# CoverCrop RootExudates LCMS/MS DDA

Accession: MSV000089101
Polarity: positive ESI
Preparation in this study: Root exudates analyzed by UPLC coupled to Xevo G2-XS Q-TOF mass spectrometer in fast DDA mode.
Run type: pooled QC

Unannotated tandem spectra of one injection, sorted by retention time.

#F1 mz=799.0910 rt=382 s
mz:
149.023, 207.066, 208.071, 427.010, 427.024, 575.025, 633.074, 634.071, 781.085, 782.070, 782.100, 799.096
RelativeIntensity:
6, 100, 9, 10, 4, 4, 9, 3, 27, 2, 6, 61

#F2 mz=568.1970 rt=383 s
mz:
149.023, 157.052, 171.009, 207.066, 229.044, 229.055, 232.066, 261.083, 265.106, 330.128, 330.145, 331.151, 359.163, 360.168, 395.077, 421.111, 528.061, 536.195
RelativeIntensity:
22, 8, 20, 100, 80, 54, 15, 11, 21, 13, 27, 10, 25, 12, 20, 11, 12, 8

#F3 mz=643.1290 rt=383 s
mz:
149.024, 195.010, 204.987, 207.068, 263.022, 263.037, 265.100, 265.110, 281.106, 321.071, 419.070, 419.087, 429.154, 469.081, 469.103, 495.281, 527.137, 546.234
RelativeIntensity:
32, 19, 17, 46, 44, 24, 33, 100, 17, 20, 31, 44, 17, 19, 24, 17, 30, 33

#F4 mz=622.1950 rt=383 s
mz:
149.022, 149.035, 157.050, 175.060, 175.067, 207.065, 207.078, 208.068, 215.094, 265.107, 266.115, 363.111, 381.118, 382.119, 413.116, 439.157, 531.364, 554.212
RelativeIntensity:
24, 3, 29, 6, 2, 61, 9, 5, 5, 100, 7, 3, 44, 2, 2, 3, 2, 3

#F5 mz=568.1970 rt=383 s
mz:
149.023, 157.054, 207.064, 207.073, 229.049, 232.071, 261.090, 265.104, 330.143, 330.152, 359.161, 363.067, 377.174, 395.065, 395.082, 421.110, 453.116, 551.205
RelativeIntensity:
18, 18, 36, 24, 100, 14, 13, 12, 25, 9, 55, 10, 9, 13, 14, 18, 10, 9

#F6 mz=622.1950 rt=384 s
mz:
121.037, 147.064, 149.025, 157.050, 157.063, 175.060, 207.066, 208.066, 229.042, 265.107, 266.111, 381.117, 382.123, 545.299, 587.188, 605.171, 605.281, 622.204
RelativeIntensity:
2, 6, 31, 29, 6, 7, 78, 5, 4, 100, 7, 43, 7, 4, 4, 3, 2, 6

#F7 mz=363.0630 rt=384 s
mz:
109.100, 112.113, 149.024, 186.033, 186.040, 189.059, 207.062, 207.076, 254.107, 254.117, 255.113, 259.126, 262.126, 300.062, 300.080, 301.116, 319.151, 328.062
RelativeIntensity:
7, 7, 47, 47, 22, 12, 6, 8, 6, 6, 13, 8, 6, 28, 10, 6, 8, 100

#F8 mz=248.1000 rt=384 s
mz:
77.040, 79.059, 83.088, 105.035, 106.076, 119.086, 121.027, 123.051, 130.081, 144.092, 147.018, 149.025, 166.051, 188.113, 206.092, 218.097, 219.109, 232.120
RelativeIntensity:
7, 7, 4, 19, 4, 4, 17, 4, 4, 4, 4, 100, 43, 4, 5, 13, 4, 4

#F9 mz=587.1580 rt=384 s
mz:
115.081, 129.056, 149.017, 149.026, 157.049, 161.062, 175.059, 189.058, 190.063, 207.067, 208.067, 215.086, 233.105, 343.128, 363.107, 381.117, 513.280, 535.180
RelativeIntensity:
9, 10, 14, 50, 95, 6, 19, 12, 8, 100, 7, 8, 9, 7, 9, 63, 6, 11

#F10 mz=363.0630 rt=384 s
mz:
99.015, 105.035, 109.100, 114.091, 149.025, 178.031, 186.032, 186.042, 207.062, 254.113, 255.110, 281.134, 294.146, 300.068, 307.145, 319.141, 328.057, 328.072
RelativeIntensity:
14, 11, 27, 19, 71, 11, 38, 35, 12, 29, 21, 11, 22, 57, 17, 22, 100, 61

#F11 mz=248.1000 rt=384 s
mz:
77.038, 79.056, 83.091, 105.035, 105.072, 115.056, 121.025, 121.033, 123.040, 123.048, 144.047, 149.025, 150.029, 166.050, 167.061, 218.100, 220.085, 220.106
RelativeIntensity:
5, 11, 5, 15, 5, 5, 14, 16, 6, 5, 4, 100, 16, 33, 5, 5, 4, 5

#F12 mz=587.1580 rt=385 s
mz:
99.008, 149.023, 157.048, 157.055, 158.053, 175.056, 177.113, 189.053, 207.065, 208.073, 215.085, 215.095, 265.111, 287.103, 335.124, 381.121, 382.117, 587.159
RelativeIntensity:
5, 37, 69, 25, 6, 5, 6, 6, 100, 9, 4, 8, 6, 5, 6, 44, 7, 7

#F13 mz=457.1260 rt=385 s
mz:
149.024, 150.026, 189.057, 193.049, 194.056, 207.067, 229.056, 251.092, 252.097, 265.107
RelativeIntensity:
100, 4, 3, 86, 3, 8, 2, 30, 3, 3

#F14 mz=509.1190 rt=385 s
mz:
114.097, 207.067, 231.086, 258.154, 265.111, 277.999, 296.155, 361.231, 368.969, 387.256, 402.027, 422.990, 427.016, 427.205, 433.264, 437.191, 492.223, 492.405
RelativeIntensity:
41, 80, 51, 34, 100, 32, 33, 54, 58, 33, 47, 58, 81, 37, 48, 33, 38, 60

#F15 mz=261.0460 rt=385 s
mz:
93.070, 97.077, 98.082, 131.084, 134.100, 140.056, 142.081, 161.134, 173.131, 179.156, 180.159, 215.093, 215.961, 218.017, 231.107, 232.116, 233.137, 247.140
RelativeIntensity:
10, 59, 11, 11, 7, 6, 9, 6, 5, 100, 15, 5, 9, 6, 6, 9, 8, 8

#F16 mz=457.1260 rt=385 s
mz:
149.023, 150.026, 189.061, 193.050, 194.049, 207.067, 229.054, 251.093, 252.096, 265.108
RelativeIntensity:
100, 4, 3, 65, 2, 9, 3, 34, 3, 5

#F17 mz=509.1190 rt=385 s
mz:
83.089, 110.066, 112.086, 112.113, 192.182, 207.071, 247.066, 256.170, 258.158, 265.108, 296.143, 310.137, 323.113, 357.314, 368.984, 380.070, 380.732, 468.288
RelativeIntensity:
38, 61, 50, 36, 46, 50, 64, 40, 42, 100, 84, 63, 45, 71, 51, 46, 38, 36

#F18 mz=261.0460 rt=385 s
mz:
97.072, 97.077, 97.084, 98.074, 137.104, 141.074, 145.106, 159.118, 162.133, 179.080, 179.155, 184.120, 215.100, 218.074, 220.183, 232.107, 233.122, 259.137
RelativeIntensity:
17, 40, 11, 9, 10, 19, 9, 9, 10, 10, 100, 9, 13, 11, 10, 9, 11, 10

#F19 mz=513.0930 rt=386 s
mz:
114.094, 128.039, 149.020, 149.032, 161.065, 171.092, 248.227, 251.094, 265.105, 269.152, 329.181, 331.076, 342.113, 366.232, 366.251, 393.147, 432.190, 456.137
RelativeIntensity:
19, 19, 48, 30, 19, 22, 37, 84, 100, 24, 42, 21, 20, 41, 36, 25, 22, 32

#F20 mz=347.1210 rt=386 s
mz:
97.066, 99.007, 99.015, 117.073, 129.075, 137.098, 139.039, 139.045, 146.077, 155.131, 161.107, 165.052, 165.061, 176.066, 185.044, 243.086, 329.252, 330.240
RelativeIntensity:
8, 71, 16, 42, 9, 9, 12, 15, 12, 8, 10, 8, 18, 9, 100, 13, 11, 10

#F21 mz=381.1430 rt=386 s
mz:
91.052, 99.009, 117.073, 129.072, 131.058, 149.023, 157.050, 157.056, 157.067, 157.076, 189.053, 205.094, 205.102, 207.065, 217.102, 231.131, 243.118, 259.109
RelativeIntensity:
9, 10, 7, 10, 5, 100, 9, 11, 6, 6, 13, 11, 26, 24, 5, 5, 5, 10

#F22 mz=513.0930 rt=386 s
mz:
100.116, 112.116, 114.091, 149.022, 149.031, 197.133, 207.066, 251.090, 265.107, 287.104, 300.284, 305.143, 329.141, 368.982, 377.199, 432.159, 495.261, 495.700
RelativeIntensity:
18, 16, 26, 66, 23, 13, 27, 31, 100, 20, 16, 15, 15, 14, 17, 16, 15, 14

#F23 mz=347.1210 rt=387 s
mz:
99.004, 99.012, 117.070, 119.085, 129.071, 139.039, 145.050, 147.086, 149.067, 163.069, 165.057, 185.045, 186.046, 186.141, 230.228, 247.180, 305.069, 307.134
RelativeIntensity:
16, 55, 62, 9, 13, 31, 11, 9, 10, 9, 61, 100, 9, 9, 10, 12, 8, 10

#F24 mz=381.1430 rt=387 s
mz:
99.009, 109.052, 117.070, 149.023, 149.031, 157.050, 157.067, 159.094, 167.121, 189.055, 197.085, 205.104, 207.066, 207.082, 222.105, 231.124, 259.120, 340.173
RelativeIntensity:
8, 7, 7, 100, 26, 21, 7, 8, 13, 20, 7, 41, 32, 6, 7, 24, 16, 6

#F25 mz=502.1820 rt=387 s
mz:
305.101, 331.115, 332.125, 403.101, 404.103
RelativeIntensity:
12, 20, 3, 100, 11

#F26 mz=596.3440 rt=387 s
mz:
112.112, 121.068, 133.092, 148.029, 149.025, 150.033, 165.088, 165.096, 177.117, 207.074, 209.115, 209.127, 235.146, 265.112, 335.094, 455.338, 502.215, 596.336
RelativeIntensity:
37, 100, 35, 26, 41, 33, 66, 37, 40, 47, 27, 29, 38, 48, 46, 28, 31, 31

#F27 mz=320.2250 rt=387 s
mz:
94.063, 107.087, 131.089, 133.075, 149.023, 161.065, 162.128, 168.144, 173.129, 175.153, 176.138, 192.175, 220.165, 220.175, 238.186, 239.183, 275.106, 302.137
RelativeIntensity:
14, 10, 10, 19, 15, 18, 20, 12, 16, 14, 15, 10, 15, 24, 100, 28, 12, 12

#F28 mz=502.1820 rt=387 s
mz:
179.033, 265.105, 305.099, 331.116, 332.120, 345.062, 403.100, 404.105
RelativeIntensity:
2, 3, 8, 21, 3, 2, 100, 13

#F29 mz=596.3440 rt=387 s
mz:
114.095, 121.068, 122.068, 133.088, 138.131, 165.094, 207.064, 211.128, 265.101, 291.190, 314.297, 382.787, 404.250, 462.258, 492.393, 492.691, 573.302, 579.457
RelativeIntensity:
29, 20, 20, 100, 23, 15, 45, 19, 31, 39, 31, 20, 15, 18, 57, 17, 18, 17

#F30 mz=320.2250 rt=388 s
mz:
94.068, 107.085, 107.092, 108.076, 122.053, 127.090, 161.097, 175.152, 184.045, 193.167, 194.175, 213.011, 220.138, 220.165, 238.180, 277.115, 302.241, 303.161
RelativeIntensity:
19, 13, 13, 12, 12, 20, 14, 14, 15, 21, 15, 16, 14, 35, 100, 13, 16, 16

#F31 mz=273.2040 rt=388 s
mz:
82.064, 109.076, 110.084, 129.083, 164.144, 165.153, 191.155, 192.161, 192.171
RelativeIntensity:
14, 40, 3, 3, 30, 3, 100, 7, 4

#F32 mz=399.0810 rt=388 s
mz:
149.023, 149.031, 172.147, 176.159, 185.075, 189.051, 189.060, 193.052, 207.070, 208.073, 280.070, 297.038, 298.049, 317.142, 318.122, 318.151, 341.066, 342.070
RelativeIntensity:
25, 5, 2, 2, 3, 7, 5, 19, 2, 2, 3, 16, 2, 3, 2, 100, 36, 6

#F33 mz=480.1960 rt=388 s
mz:
97.034, 117.066, 149.024, 157.047, 170.119, 174.080, 189.058, 207.066, 216.134, 228.149, 228.157, 256.156, 257.154, 274.170, 333.169, 363.111, 399.142, 421.185
RelativeIntensity:
4, 3, 100, 5, 22, 4, 10, 31, 4, 4, 10, 29, 4, 7, 5, 4, 4, 3

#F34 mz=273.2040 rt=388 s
mz:
82.065, 82.072, 83.085, 109.077, 164.146, 165.155, 191.156, 192.153, 192.161
RelativeIntensity:
17, 4, 2, 43, 36, 3, 100, 3, 2

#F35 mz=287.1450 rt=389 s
mz:
160.077, 163.088, 187.090, 190.074, 205.097, 206.101
RelativeIntensity:
2, 16, 15, 3, 100, 9

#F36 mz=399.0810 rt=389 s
mz:
133.031, 149.023, 157.109, 189.058, 193.042, 193.051, 207.067, 208.064, 258.141, 297.042, 298.045, 300.150, 317.182, 318.151, 341.065, 342.082, 353.251, 355.246
RelativeIntensity:
3, 15, 4, 11, 3, 9, 6, 3, 3, 11, 5, 3, 3, 100, 33, 5, 3, 3

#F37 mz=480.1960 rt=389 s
mz:
149.025, 150.021, 170.119, 170.129, 189.049, 198.111, 207.069, 208.072, 228.165, 230.135, 256.155, 257.159, 257.172, 269.193, 274.160, 274.168, 366.171, 450.108
RelativeIntensity:
100, 8, 12, 7, 4, 7, 52, 9, 16, 4, 50, 5, 5, 4, 4, 10, 4, 6

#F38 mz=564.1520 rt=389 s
mz:
149.024, 207.066, 208.069, 355.085, 382.125, 413.123, 414.128
RelativeIntensity:
15, 100, 6, 5, 3, 38, 9

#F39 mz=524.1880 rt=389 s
mz:
114.091, 207.066, 210.148, 229.051, 232.072, 247.074, 261.084, 261.094, 265.111, 286.118, 287.113, 295.154, 315.133, 316.141, 340.280, 352.785, 352.796, 394.301
RelativeIntensity:
9, 7, 6, 8, 97, 23, 50, 13, 8, 100, 6, 6, 52, 9, 6, 7, 13, 6

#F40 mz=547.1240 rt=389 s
mz:
149.024, 150.027, 207.065, 208.070, 355.084, 413.123, 414.125
RelativeIntensity:
40, 3, 100, 8, 9, 26, 5

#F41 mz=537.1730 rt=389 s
mz:
100.114, 149.024, 190.067, 207.066, 208.072, 210.148, 243.099, 265.107, 323.149, 323.163, 326.172, 421.111, 433.149, 433.168, 479.172, 491.298, 519.175, 520.266
RelativeIntensity:
21, 34, 57, 63, 39, 20, 22, 100, 88, 32, 20, 26, 94, 26, 20, 19, 22, 23

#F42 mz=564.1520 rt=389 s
mz:
149.023, 149.033, 189.055, 207.066, 208.070, 355.082, 381.121, 413.123, 414.127
RelativeIntensity:
15, 3, 2, 100, 10, 2, 4, 37, 8

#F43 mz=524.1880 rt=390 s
mz:
100.114, 207.072, 232.070, 232.081, 233.069, 247.068, 261.084, 262.091, 263.216, 286.116, 286.127, 287.114, 287.126, 289.131, 315.131, 331.274, 352.792, 410.305
RelativeIntensity:
5, 7, 100, 23, 7, 11, 65, 7, 6, 62, 27, 8, 7, 5, 18, 6, 10, 7

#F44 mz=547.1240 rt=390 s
mz:
149.024, 207.066, 208.070, 355.083, 413.125, 414.131
RelativeIntensity:
40, 100, 8, 8, 26, 6

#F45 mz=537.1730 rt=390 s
mz:
100.110, 149.022, 157.056, 182.125, 197.046, 207.065, 207.076, 217.140, 265.109, 295.206, 323.141, 323.156, 363.134, 433.141, 434.158, 463.240, 518.282, 520.342
RelativeIntensity:
25, 48, 49, 32, 33, 100, 36, 29, 81, 32, 46, 53, 33, 58, 70, 32, 31, 28

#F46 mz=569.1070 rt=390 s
mz:
149.025, 171.003, 207.066, 229.048, 230.052, 363.072, 403.101, 413.126, 421.109, 453.115, 454.122, 479.132, 551.118
RelativeIntensity:
9, 2, 23, 100, 6, 4, 6, 8, 4, 41, 6, 5, 2

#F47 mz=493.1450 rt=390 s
mz:
149.023, 207.067, 229.047, 229.067, 265.108, 266.108, 269.095, 327.145, 435.127, 436.128
RelativeIntensity:
6, 16, 9, 52, 100, 7, 3, 13, 10, 3

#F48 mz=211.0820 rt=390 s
mz:
115.058, 129.071, 141.070, 152.064, 153.070, 155.082, 155.091, 165.071, 167.085, 168.087, 168.095, 178.079, 181.066, 182.072, 193.104, 195.084, 196.085, 196.094
RelativeIntensity:
38, 20, 75, 32, 77, 33, 30, 44, 54, 20, 58, 100, 83, 19, 51, 23, 31, 34

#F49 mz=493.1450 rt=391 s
mz:
149.023, 207.068, 208.071, 229.045, 229.068, 230.073, 252.106, 265.108, 266.109, 266.124, 327.145, 435.128, 435.147, 436.133
RelativeIntensity:
6, 21, 3, 7, 81, 5, 2, 100, 8, 3, 18, 12, 5, 4

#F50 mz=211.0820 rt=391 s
mz:
91.052, 105.071, 141.071, 153.070, 153.082, 154.081, 155.081, 155.089, 165.069, 167.082, 168.095, 178.079, 178.089, 181.065, 182.077, 193.102, 195.084, 196.087
RelativeIntensity:
15, 18, 29, 63, 16, 27, 30, 73, 18, 28, 31, 88, 34, 100, 19, 38, 34, 57

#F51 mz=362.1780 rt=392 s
mz:
98.099, 112.112, 114.092, 121.036, 149.022, 150.039, 157.056, 207.066, 208.065, 213.198, 220.141, 262.135, 263.121, 281.149, 281.167, 293.061, 303.159, 345.201
RelativeIntensity:
7, 8, 18, 8, 100, 8, 12, 69, 13, 10, 8, 11, 7, 14, 8, 10, 9, 7

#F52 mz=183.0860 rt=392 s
mz:
100.956, 105.071, 115.052, 115.060, 127.057, 128.063, 129.072, 141.068, 142.075, 153.074, 154.073, 155.083, 155.091, 165.063, 167.080, 167.089, 168.088, 168.100
RelativeIntensity:
43, 38, 45, 25, 48, 63, 32, 36, 40, 100, 35, 42, 36, 31, 34, 63, 26, 44

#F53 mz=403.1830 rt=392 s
mz:
100.111, 111.046, 114.099, 140.112, 157.113, 171.007, 179.110, 181.131, 207.068, 227.151, 250.143, 265.058, 269.113, 304.196, 315.025, 345.180, 367.170, 403.185
RelativeIntensity:
81, 59, 59, 67, 68, 77, 54, 68, 62, 58, 69, 100, 69, 61, 56, 75, 63, 73

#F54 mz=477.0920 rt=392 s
mz:
114.091, 149.022, 150.097, 180.058, 185.175, 207.065, 220.186, 229.072, 265.108, 289.136, 289.147, 290.138, 320.185, 349.160, 362.155, 396.104, 416.334, 431.255
RelativeIntensity:
12, 12, 10, 11, 24, 11, 14, 19, 12, 100, 34, 32, 10, 16, 13, 17, 12, 13

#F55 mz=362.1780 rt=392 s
mz:
100.112, 114.090, 114.098, 121.027, 149.024, 149.037, 189.058, 204.061, 207.065, 234.152, 263.137, 280.158, 280.227, 281.134, 281.154, 297.253, 321.115, 321.169
RelativeIntensity:
14, 21, 23, 16, 100, 17, 10, 10, 48, 11, 10, 15, 9, 9, 31, 15, 8, 9

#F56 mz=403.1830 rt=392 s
mz:
95.092, 107.084, 149.026, 161.057, 189.061, 204.984, 205.992, 207.065, 207.079, 229.047, 237.074, 265.122, 276.207, 286.159, 295.209, 299.139, 361.270, 363.179
RelativeIntensity:
27, 20, 100, 19, 23, 27, 20, 46, 33, 52, 48, 37, 33, 24, 21, 20, 27, 31

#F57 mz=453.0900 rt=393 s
mz:
149.024, 171.005, 207.065, 208.069, 229.047, 230.052, 305.102
RelativeIntensity:
49, 14, 64, 5, 100, 8, 2

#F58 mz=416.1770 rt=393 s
mz:
114.096, 149.024, 149.033, 171.005, 197.044, 230.050, 231.048, 265.104, 275.206, 275.215, 296.146, 296.157, 297.161, 300.154, 308.232, 317.113, 334.193, 404.828
RelativeIntensity:
15, 20, 8, 8, 9, 10, 8, 8, 13, 7, 100, 32, 18, 10, 10, 8, 10, 15

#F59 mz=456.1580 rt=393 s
mz:
149.023, 189.054, 189.063, 207.066, 208.070, 247.096, 265.107, 266.112, 277.072, 335.111, 421.152
RelativeIntensity:
9, 5, 3, 33, 3, 3, 100, 12, 6, 2, 4

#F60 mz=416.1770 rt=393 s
mz:
146.087, 149.021, 171.108, 197.043, 207.067, 208.070, 238.151, 248.225, 260.158, 265.108, 275.214, 281.205, 293.048, 296.149, 296.172, 297.152, 317.103, 334.858
RelativeIntensity:
8, 12, 8, 8, 24, 13, 8, 7, 8, 16, 34, 11, 8, 100, 8, 12, 9, 11

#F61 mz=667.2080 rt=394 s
mz:
207.068, 229.045, 269.103, 421.094, 421.117, 435.136, 444.375, 461.139, 462.146, 462.163, 475.153, 493.174, 520.142, 563.171, 568.369, 649.406, 650.265
RelativeIntensity:
79, 29, 55, 22, 39, 100, 25, 73, 42, 20, 25, 21, 21, 30, 40, 20, 24

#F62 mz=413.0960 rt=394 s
mz:
121.028, 149.023, 150.028, 189.055, 207.065, 247.096, 265.108, 297.039, 298.043, 355.081
RelativeIntensity:
3, 100, 6, 21, 36, 2, 3, 28, 3, 6

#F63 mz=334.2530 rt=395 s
mz:
83.084, 83.089, 100.114, 133.028, 134.070, 149.024, 149.104, 150.032, 161.062, 189.048, 189.060, 191.081, 194.131, 204.986, 207.066, 215.109, 235.193, 265.120
RelativeIntensity:
12, 10, 4, 10, 3, 100, 4, 3, 3, 6, 13, 5, 3, 5, 7, 3, 4, 4

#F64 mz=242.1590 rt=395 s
mz:
118.066, 143.074, 144.045, 148.016, 148.026, 171.108, 184.113, 185.119, 185.129, 186.121, 198.123, 199.137, 200.142, 212.140, 213.148, 213.162, 224.150, 226.156
RelativeIntensity:
10, 4, 5, 4, 8, 21, 16, 19, 18, 6, 10, 100, 33, 7, 11, 12, 5, 6

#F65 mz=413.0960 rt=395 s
mz:
121.029, 149.023, 150.027, 189.055, 207.065, 208.071, 265.106, 297.039, 355.083
RelativeIntensity:
2, 100, 5, 22, 41, 3, 3, 14, 3

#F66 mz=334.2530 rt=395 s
mz:
69.074, 79.058, 83.083, 83.088, 121.033, 133.031, 143.061, 149.025, 159.118, 189.052, 204.982, 207.068
RelativeIntensity:
6, 4, 6, 7, 11, 3, 3, 100, 2, 11, 3, 8

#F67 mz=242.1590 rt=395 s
mz:
148.021, 148.028, 158.098, 171.109, 171.121, 184.113, 185.120, 186.110, 186.128, 198.128, 199.137, 200.141, 210.084, 212.141, 213.150, 213.170, 214.160, 227.167
RelativeIntensity:
9, 4, 5, 16, 5, 8, 39, 4, 3, 6, 100, 16, 5, 5, 10, 6, 3, 5

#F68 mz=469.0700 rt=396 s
mz:
114.091, 149.024, 155.130, 166.124, 187.003, 196.171, 204.986, 207.063, 207.075, 218.089, 228.166, 265.112, 265.231, 284.228, 315.052, 397.312, 451.102, 452.258
RelativeIntensity:
40, 6, 12, 10, 100, 6, 6, 18, 6, 6, 9, 24, 11, 8, 7, 8, 10, 9

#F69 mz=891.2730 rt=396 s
mz:
453.116, 454.125, 461.142, 462.147
RelativeIntensity:
20, 2, 100, 16

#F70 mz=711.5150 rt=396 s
mz:
207.062, 207.077, 238.124, 310.179, 379.301, 396.323, 397.308, 510.387, 511.395, 579.456, 580.428, 653.944, 671.746, 693.498, 693.520, 693.552, 694.511, 698.678
RelativeIntensity:
23, 19, 23, 12, 15, 14, 100, 24, 19, 26, 12, 16, 14, 19, 79, 29, 21, 13

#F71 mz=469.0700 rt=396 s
mz:
105.073, 114.092, 149.023, 155.133, 187.001, 188.008, 189.055, 204.982, 207.058, 207.068, 209.167, 228.162, 265.107, 265.125, 266.220, 326.289, 451.103, 452.118
RelativeIntensity:
9, 77, 10, 11, 100, 15, 8, 11, 8, 14, 7, 18, 38, 8, 12, 8, 11, 8

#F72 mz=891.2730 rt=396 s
mz:
453.115, 454.122, 461.141, 462.144
RelativeIntensity:
14, 3, 100, 16

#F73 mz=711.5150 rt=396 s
mz:
114.094, 149.032, 207.067, 321.099, 329.170, 397.316, 398.311, 442.127, 497.128, 510.384, 511.410, 571.590, 580.436, 659.744, 693.277, 693.520, 693.555, 694.536
RelativeIntensity:
34, 30, 57, 31, 37, 100, 32, 38, 32, 37, 32, 44, 59, 31, 46, 60, 37, 71

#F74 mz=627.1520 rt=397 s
mz:
149.023, 207.066, 229.048, 230.052, 247.062, 265.107, 266.109, 266.121, 305.095, 305.109, 403.102, 421.112, 453.120, 454.122, 479.160
RelativeIntensity:
11, 41, 80, 5, 6, 100, 5, 4, 6, 6, 39, 8, 36, 7, 8
